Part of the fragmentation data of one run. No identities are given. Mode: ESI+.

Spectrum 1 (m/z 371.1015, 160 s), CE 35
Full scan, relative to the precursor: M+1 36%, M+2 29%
strong (>30%): 73.0466 91.0571 270.9755 287.0067 357.0675
medium (5-30%): 68.9200 69.0312 84.9249 144.9694 223.0267 244.8727

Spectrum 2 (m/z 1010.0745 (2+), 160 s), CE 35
strong (>30%): 173.4551 173.4646 204.0865
medium (5-30%): 173.0973 186.0762 198.8119 229.0328 231.3575 237.0081 298.3235 335.2603 385.7535 456.1793 532.8049 633.6191 699.8659 925.4682 1296.4691

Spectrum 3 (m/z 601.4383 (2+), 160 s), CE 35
strong (>30%): 133.0856 173.4569 173.4664 177.1118 221.1383
medium (5-30%): 155.7045 159.4769 168.2104 177.9960 180.3152 180.3260 183.6128 323.1685 326.6938 393.6068 509.7090 1097.9655 1105.1034

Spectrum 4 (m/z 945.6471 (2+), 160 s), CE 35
strong (>30%): 173.4635 177.1117
medium (5-30%): 151.4609 212.3798 288.0503 310.1830 321.0981 326.9987 709.3711 819.6367 1526.8733 1717.1617 1840.9878

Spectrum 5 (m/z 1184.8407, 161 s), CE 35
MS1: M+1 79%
strong (>30%): 120.0100 127.9885 133.0854 160.9821 177.1118 236.9096 256.0155 310.1492 339.2722 439.0322 551.8220 595.8696 948.5129 1110.7207
medium (5-30%): 112.9712

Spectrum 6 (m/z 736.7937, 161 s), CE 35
strong (>30%): 202.8700 252.7981 346.8298 637.3665 689.8067

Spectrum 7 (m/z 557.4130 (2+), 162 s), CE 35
strong (>30%): 133.0855 173.4578 177.1118
medium (5-30%): 117.0906 134.0888 173.4673 178.1154 199.1247 221.1380 309.1899 313.3098 314.3127 428.7619 591.3580 635.3851 680.4119 697.4425 965.7120

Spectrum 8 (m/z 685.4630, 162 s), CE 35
strong (>30%): 89.0592 172.9020 178.9678 184.8840 254.9904 301.8655 473.9718

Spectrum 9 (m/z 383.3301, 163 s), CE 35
strong (>30%): 221.0059 250.9801 264.9505 367.7986 376.2014

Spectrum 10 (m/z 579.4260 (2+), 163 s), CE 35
strong (>30%): 133.0855 173.4628 177.1117 221.1379
medium (5-30%): 117.0908 199.1249 265.1642 309.1899 313.3108 357.3359 570.9107 571.4145 635.3856 652.4118 723.4391 740.4613 920.6880 964.7060

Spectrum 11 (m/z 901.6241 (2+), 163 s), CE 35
strong (>30%): 173.4585 177.1118
medium (5-30%): 199.3041 221.1381 280.4544 320.0607 341.3407 421.0867 423.1282 560.2010 666.8569 701.3143 773.0295 935.7336 970.1887 1095.4890 1226.7610 1389.9694

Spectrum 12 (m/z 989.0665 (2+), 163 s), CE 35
strong (>30%): 173.4650 186.0758 204.0863 1774.0383 1775.0391
medium (5-30%): 168.0655 173.4555 220.8083 242.4164 267.0098 306.5105 359.0435 363.7488 381.8593 454.2412 808.2628 1510.1578 1849.6310

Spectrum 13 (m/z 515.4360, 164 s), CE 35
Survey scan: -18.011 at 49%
strong (>30%): 515.4335
weak (<5%): 89.0594 105.0694 133.0852 163.0726 221.1381 284.6949 335.0371 411.3730 433.1254 455.3852 480.6758 497.4065

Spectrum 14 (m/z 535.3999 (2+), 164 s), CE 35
strong (>30%): 133.0855 173.4573 177.1118
medium (5-30%): 117.0906 173.4667 184.0729 199.1248 221.1381 239.1489 265.1646 309.1906 313.3077 406.2477 503.3059 517.4727 518.4742 696.4373 832.6347

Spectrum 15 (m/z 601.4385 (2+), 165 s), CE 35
strong (>30%): 133.0855 173.4615
medium (5-30%): 127.5135 127.8627 132.4242 134.0889 142.2023 150.0605 177.1118 178.1136 181.8148 219.1654 221.1375 274.1262 316.9510 334.0138 480.7084

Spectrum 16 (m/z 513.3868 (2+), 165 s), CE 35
strong (>30%): 133.0856 173.4560 173.4657 177.1118 221.1380
medium (5-30%): 117.0906 199.1250 265.1642 327.2021 328.2044 384.2357 408.7859 471.7967 477.4205 496.3940 547.3320 591.3563 635.3834

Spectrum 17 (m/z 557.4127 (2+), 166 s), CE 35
strong (>30%): 133.0855 173.4581
medium (5-30%): 173.4672 177.1117 177.6130 221.1382 307.7063 401.9150 413.8310 571.0242 675.2606 716.3920 741.4625 826.7243 904.6559 933.9096 987.3306 988.3150

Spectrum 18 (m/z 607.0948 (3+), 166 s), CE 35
strong (>30%): 147.3519 147.3613 173.4573 173.4668 177.1117 221.1377
medium (5-30%): 147.3411 147.3704 250.4873 309.1906 381.9593 482.4055 543.4881 587.9632 772.6238 889.0096 900.6782 1191.8661

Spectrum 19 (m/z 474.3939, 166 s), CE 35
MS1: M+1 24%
strong (>30%): 69.0697 83.0854 213.1629 314.3342 383.3323 411.3263
medium (5-30%): 199.1481 426.5008

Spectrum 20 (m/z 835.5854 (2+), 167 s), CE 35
strong (>30%): 173.4613 177.1115
medium (5-30%): 199.1250 221.1375 243.1512 265.1627 285.6245 301.8051 341.3411 356.4504 397.2444 415.6571 768.4554 827.5768 828.0731 898.1514 1052.0105 1136.6899

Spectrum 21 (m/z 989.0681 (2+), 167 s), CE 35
strong (>30%): 204.0862 1774.0385 1775.0410 1776.0471
medium (5-30%): 168.0651 173.4561 173.4657 186.0754 253.2439 374.9841 479.7331 490.2886 508.4005 600.7422 655.8713 1127.8805 1168.1899 1474.6144

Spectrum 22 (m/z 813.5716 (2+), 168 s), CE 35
strong (>30%): 173.4616
medium (5-30%): 177.1118 221.1383 223.4464 226.8603 241.5220 268.0861 315.8395 339.3705 340.8516 341.3407 353.2157 452.4992 462.2020 499.3142 543.3612 813.5695 1052.6108

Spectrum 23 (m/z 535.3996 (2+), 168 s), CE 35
strong (>30%): 133.0855 173.4572 173.4666 177.1119
medium (5-30%): 145.8639 191.7348 209.1245 221.1376 242.8810 265.8012 287.7545 361.0909 379.3388 406.2469 406.7497 409.9003 450.7814 517.4731

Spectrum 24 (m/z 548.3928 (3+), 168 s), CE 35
strong (>30%): 173.4595 177.1116 531.4874
medium (5-30%): 146.0931 146.2192 155.5672 199.1250 221.1378 229.6516 243.1511 247.9728 254.6317 309.1898 385.3683 425.6997 652.4091 1159.1725

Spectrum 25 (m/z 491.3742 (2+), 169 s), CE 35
strong (>30%): 133.0855 173.4607 177.1117
medium (5-30%): 97.1009 117.0906 199.1247 221.1379 243.1507 283.1745 353.2154 362.2219 415.2534 459.2793 503.3071 547.3312 608.3834 635.3835 652.4130

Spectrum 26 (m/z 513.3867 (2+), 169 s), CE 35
strong (>30%): 133.0855 177.1116
medium (5-30%): 134.0887 173.4561 173.4657 178.1145 199.1247 199.6266 221.1378 221.6402 243.1510 384.2350 384.7373 547.3314 592.3615 636.3864 680.4143 918.8868

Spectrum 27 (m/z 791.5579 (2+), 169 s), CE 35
strong (>30%): 133.0855 173.4588 177.1119
medium (5-30%): 173.4680 221.1379 224.6590 359.3396 364.1736 385.3684 451.8521 630.7607 651.5397 783.0338 900.2349 962.1724 971.6298 981.1797 1056.2578

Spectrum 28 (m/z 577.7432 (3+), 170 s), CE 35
strong (>30%): 173.4593
medium (5-30%): 141.6121 147.3344 147.3434 147.3541 147.3622 147.3728 147.3815 177.1120 180.6541 241.6872 318.1471 342.6004 390.4087 506.1519 585.3442 750.8366 976.1796

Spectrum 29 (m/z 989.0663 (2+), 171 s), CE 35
strong (>30%): 173.4573 204.0861 1774.0377 1775.0403 1776.0431
medium (5-30%): 173.4667 180.8917 186.0756 226.0991 278.5646 304.8076 341.1818 375.4516 440.5316 1311.2538 1916.8636

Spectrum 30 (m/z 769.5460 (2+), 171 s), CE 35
strong (>30%): 133.0856 177.1118 221.1379
medium (5-30%): 173.4574 199.1250 243.1508 341.3407 385.3680 761.0314 761.5316 769.5447 960.5884 1004.6146 1168.8463 1213.8719 1256.8998 1300.9167 1301.9199

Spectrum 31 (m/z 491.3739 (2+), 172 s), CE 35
strong (>30%): 133.0855 173.4573 177.1118
medium (5-30%): 173.4667 199.1252 221.1379 265.1636 357.3371 362.2225 362.7238 459.2794 473.4452 503.3062 547.3315 591.3569 608.3851 635.3838 652.4094

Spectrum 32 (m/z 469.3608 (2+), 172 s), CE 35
strong (>30%): 133.0855 173.4636 177.1118 340.2092
medium (5-30%): 117.0906 134.0891 173.4542 221.1379 243.1509 283.1746 284.1781 313.3091 340.7108 452.3661 459.2798 503.3070 547.3310 591.3596

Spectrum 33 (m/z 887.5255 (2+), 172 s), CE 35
strong (>30%): 147.3535 147.3635 173.4624
medium (5-30%): 147.3431 147.3736 147.3829 211.8758 232.4670 249.1077 420.3810 505.9272 508.3963 857.5171 872.7513 911.0969 1154.0493 1313.7664 1558.1348

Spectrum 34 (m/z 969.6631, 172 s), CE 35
strong (>30%): 969.6676
medium (5-30%): 116.8870 120.0812 125.9494 129.9262 162.0750 189.0863 233.7298 359.8852 364.2270 393.7706 406.2221 636.2979 657.4124 924.6882

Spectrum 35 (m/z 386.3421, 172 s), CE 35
strong (>30%): 386.3418
weak (<5%): 87.0438 143.1431 161.0828 174.0909 342.8225 348.4122

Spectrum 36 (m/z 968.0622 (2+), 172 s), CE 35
strong (>30%): 162.0755 173.4553 173.4645 508.3987 968.0566 1774.0364 1775.0363 1853.3724 1916.6520
medium (5-30%): 176.3306 242.1507 405.9153 491.9944 539.4311 609.9653 696.5972 1435.7847 1444.3252

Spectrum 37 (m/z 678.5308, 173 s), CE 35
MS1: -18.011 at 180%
strong (>30%): 184.0730 678.5301
medium (5-30%): 89.0595 114.1273 288.3608 329.0554 428.7988 486.4575 489.0515 591.2200 614.3034

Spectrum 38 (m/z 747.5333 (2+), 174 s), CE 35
strong (>30%): 133.0855 173.4604 177.1118
medium (5-30%): 134.0888 147.3504 147.3611 147.3714 178.1153 221.1378 252.1660 342.3430 731.5416 740.0227 749.0370 873.5414 1170.8455 1214.8846 1258.9099

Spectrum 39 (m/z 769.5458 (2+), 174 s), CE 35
strong (>30%): 133.0855 173.4621 177.1116 221.1379
medium (5-30%): 131.0702 199.1249 265.1641 309.1903 341.3410 385.3686 761.0317 761.5334 769.5443 960.5942 1037.7745 1124.8232 1212.8719 1257.9012

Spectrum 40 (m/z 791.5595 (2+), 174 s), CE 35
strong (>30%): 133.0855 173.4555 173.4652 177.1117 221.1378 791.5655
medium (5-30%): 309.1895 315.5192 325.2665 341.3407 916.5646 987.5877 1004.6218 1092.6732 1168.8521 1212.8702 1300.9219 1345.9447

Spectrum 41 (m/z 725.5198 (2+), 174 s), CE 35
strong (>30%): 133.0854 173.4597 177.1117
medium (5-30%): 134.0887 199.1249 221.1377 341.3409 342.3436 356.2938 385.3679 386.3724 397.2421 717.5079 718.0089 1125.8224 1169.8483 1213.8788 1257.8965

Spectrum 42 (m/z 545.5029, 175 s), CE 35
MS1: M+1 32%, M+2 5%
strong (>30%): 528.4957
medium (5-30%): 105.0695 141.1573 453.6572

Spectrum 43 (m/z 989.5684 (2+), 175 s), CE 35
strong (>30%): 173.4557 173.4654
medium (5-30%): 204.0868 204.6465 206.2512 215.1454 229.1855 295.9243 350.5005 368.2670 419.7836 593.1790 609.5877 854.5408 913.9786 922.2786 1137.4254 1606.7164

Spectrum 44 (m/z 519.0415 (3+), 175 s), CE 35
strong (>30%): 133.0854 147.3606 173.4606 177.1114 503.3059
medium (5-30%): 147.3322 147.3397 147.3504 147.3697 147.3804 199.6275 221.1380 367.3862 501.4803 676.4294 1117.9601 1423.9465 1456.3617

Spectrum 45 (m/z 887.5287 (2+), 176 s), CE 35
strong (>30%): 173.4567 173.4662 420.3824 508.3996 1734.0404
medium (5-30%): 145.1056 151.7009 177.1116 278.5492 627.7600 650.9363 739.9855 1260.3971

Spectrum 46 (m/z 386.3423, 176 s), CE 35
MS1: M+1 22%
strong (>30%): 386.3415
medium (5-30%): 325.3285
weak (<5%): 83.0329 87.0437 106.8608 118.8903 128.9689 252.9044 323.2343

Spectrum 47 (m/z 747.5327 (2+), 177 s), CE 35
strong (>30%): 133.0855 173.4587 177.1118 221.1380
medium (5-30%): 173.4679 175.0962 309.1893 341.3405 385.3666 739.5220 747.5350 1080.7854 1125.8080 1154.0354 1168.8511 1169.8419 1257.7382 1257.9011

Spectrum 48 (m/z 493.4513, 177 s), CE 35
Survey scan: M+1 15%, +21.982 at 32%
strong (>30%): 493.4516
medium (5-30%): 89.0594 105.0695
weak (<5%): 90.9762 423.3742

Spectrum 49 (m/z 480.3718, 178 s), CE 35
strong (>30%): 89.0593 100.9702 133.0854 136.0019 158.1677 186.8218 239.1483 319.3082 368.4477 430.8412

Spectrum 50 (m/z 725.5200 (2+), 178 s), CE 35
strong (>30%): 133.0855 177.1117 221.1379 725.5195
medium (5-30%): 147.3578 173.4587 199.1248 229.6512 243.1513 341.3411 353.2166 385.3674 717.0071 717.5082 872.5428 1004.6229 1168.8435 1256.8961

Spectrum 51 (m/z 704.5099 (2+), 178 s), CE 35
strong (>30%): 173.4613
medium (5-30%): 125.1748 126.7571 133.0857 142.0424 220.3387 246.3154 254.1967 275.4035 351.2005 424.2082 450.8663 460.4944 706.5073 824.6871 833.4715 1130.7838

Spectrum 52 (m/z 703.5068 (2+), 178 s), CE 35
strong (>30%): 133.0854 173.4582 177.1116
medium (5-30%): 134.0887 161.8389 173.4676 175.0963 199.1245 208.1399 221.1378 499.0117 500.1079 529.8859 695.4940 934.7863 1126.8182 1159.4764 1213.8763

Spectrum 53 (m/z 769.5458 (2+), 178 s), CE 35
strong (>30%): 133.0854 147.3603 173.4602 177.1115
medium (5-30%): 147.3398 147.3498 147.3798 150.3548 221.1379 238.9686 341.3408 353.2176 397.2419 580.2206 700.5208 761.5322 1149.3501 1257.8950

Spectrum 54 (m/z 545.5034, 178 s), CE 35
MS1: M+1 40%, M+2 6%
strong (>30%): 545.5028
medium (5-30%): 527.4926
weak (<5%): 349.2843

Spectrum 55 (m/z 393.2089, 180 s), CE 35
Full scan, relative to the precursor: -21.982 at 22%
strong (>30%): 116.0524 172.1150 393.2090
medium (5-30%): 73.0371 75.0736 126.1557 204.0868 204.2305 361.3579 375.3742

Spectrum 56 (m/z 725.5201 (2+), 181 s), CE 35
strong (>30%): 133.0855 173.4644 177.1117
medium (5-30%): 173.4548 192.7383 199.1250 203.4250 221.1377 253.2390 328.6505 341.3407 353.2176 413.6531 563.3763 717.0056 873.5407 1060.3950 1439.4972

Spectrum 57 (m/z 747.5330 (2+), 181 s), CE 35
strong (>30%): 133.0856 173.4584 177.1119
medium (5-30%): 127.3144 128.0704 134.0890 134.7220 140.4180 159.1701 188.1575 193.8389 203.5530 221.1383 222.1409 749.0349 749.5292 1406.4652 1453.7074

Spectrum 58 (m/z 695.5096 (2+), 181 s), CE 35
strong (>30%): 173.4610
medium (5-30%): 133.0856 162.7199 177.1116 329.5655 341.3409 617.3146 693.0801 723.2028 924.3189 1344.9536 1345.9558
weak (<5%): 232.3073 254.5662 262.9509 279.2187 512.3227 547.0142

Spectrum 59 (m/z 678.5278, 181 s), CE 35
strong (>30%): 678.5329
medium (5-30%): 111.9178 128.1429 138.8250 157.1772 231.9927 258.7419 264.2409 475.2903 560.6921 629.2148

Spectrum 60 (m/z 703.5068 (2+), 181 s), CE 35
strong (>30%): 133.0855 173.4587 177.1117
medium (5-30%): 131.0700 134.0892 199.1249 221.1380 265.1641 283.1748 309.1907 341.3411 397.2428 695.4937 703.5110 828.5165 916.5654 1037.7711 1048.6370

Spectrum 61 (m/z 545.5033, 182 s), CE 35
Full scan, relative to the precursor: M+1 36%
strong (>30%): 545.5029
medium (5-30%): 527.4926
weak (<5%): 349.2845

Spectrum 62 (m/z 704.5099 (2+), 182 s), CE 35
strong (>30%): 173.4597 707.4909
medium (5-30%): 198.9715 199.6595 247.3839 247.8241 254.8568 378.7288 435.2838 467.0216 706.5146 886.0400 900.8452 1011.1881 1012.2238 1291.7179 1366.8923 1402.1838

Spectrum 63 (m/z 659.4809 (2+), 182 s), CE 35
strong (>30%): 133.0855 173.4622 177.1118
medium (5-30%): 117.0906 134.0891 178.1154 221.1380 221.6398 341.3420 397.2426 442.7481 516.8152 651.4687 651.9717 860.9506 900.5422 1037.7710 1125.8276

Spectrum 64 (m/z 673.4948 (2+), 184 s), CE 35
strong (>30%): 133.0855 173.4587 1300.9250 1301.9269
medium (5-30%): 120.7030 154.6956 161.4285 168.4846 168.7571 173.4679 177.1117 180.9376 220.4475 459.2799 460.2840 656.5080 673.4858 1302.9238

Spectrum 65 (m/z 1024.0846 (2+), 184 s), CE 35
strong (>30%): 173.4636
medium (5-30%): 169.4664 175.9774 179.5687 204.0863 227.0273 238.3285 244.1592 252.3506 355.3970 366.7769 600.1329 1339.8243 1650.0532 1894.4993

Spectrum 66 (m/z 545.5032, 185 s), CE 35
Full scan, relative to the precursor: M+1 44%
strong (>30%): 545.5028
medium (5-30%): 527.4928
weak (<5%): 349.2847

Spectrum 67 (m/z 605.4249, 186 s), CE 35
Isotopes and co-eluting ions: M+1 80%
strong (>30%): 605.4224
medium (5-30%): 109.1006 124.9018 153.8657 277.7947 337.3902

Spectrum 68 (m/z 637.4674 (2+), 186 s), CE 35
strong (>30%): 133.0855 173.4571 177.1118 221.1379
medium (5-30%): 173.4666 199.1248 243.1511 309.1906 341.3412 353.2165 385.3682 628.9547 629.4568 784.4875 828.5156 992.7404 1037.7721 1080.7919

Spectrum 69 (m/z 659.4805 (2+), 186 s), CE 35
strong (>30%): 133.0855 173.4570 173.4666 177.1118
medium (5-30%): 117.0907 199.1251 221.1379 243.1509 265.1640 309.1892 341.3405 353.2171 385.3663 525.3298 642.4878 650.9682 651.4682 1125.8229

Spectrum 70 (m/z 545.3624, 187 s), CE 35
strong (>30%): 527.4928
medium (5-30%): 349.2847

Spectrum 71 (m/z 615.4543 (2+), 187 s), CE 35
strong (>30%): 133.0856 147.3553 173.4630 177.1119 617.4576 617.5114 617.5612
medium (5-30%): 147.3451 147.3662 221.1376 222.1404 231.1171 260.9125 339.6073 450.1051 570.8102 1039.7744 1083.7996

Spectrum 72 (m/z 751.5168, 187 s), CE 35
strong (>30%): 751.5186
medium (5-30%): 93.0024 112.9299 117.8396 128.1082 173.0068 291.1248 584.4496 694.4889
weak (<5%): 89.0570

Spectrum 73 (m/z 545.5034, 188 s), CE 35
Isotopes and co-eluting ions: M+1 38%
strong (>30%): 545.5030
medium (5-30%): 527.4927
weak (<5%): 349.2848

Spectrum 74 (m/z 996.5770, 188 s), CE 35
strong (>30%): 103.9251 113.8979 114.0155 116.9893 123.0787 163.9457 617.1219 646.8609 721.9716 748.4866 763.4225 768.1235 894.9810

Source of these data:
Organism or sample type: Homo sapiens
Instrument: Obitrap ID-X Tribrid
Clinical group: deceased body donor
Decomposition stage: Skeletonised
Method: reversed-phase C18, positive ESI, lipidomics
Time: 219 days post-mortem
Material: tibial bone
Title: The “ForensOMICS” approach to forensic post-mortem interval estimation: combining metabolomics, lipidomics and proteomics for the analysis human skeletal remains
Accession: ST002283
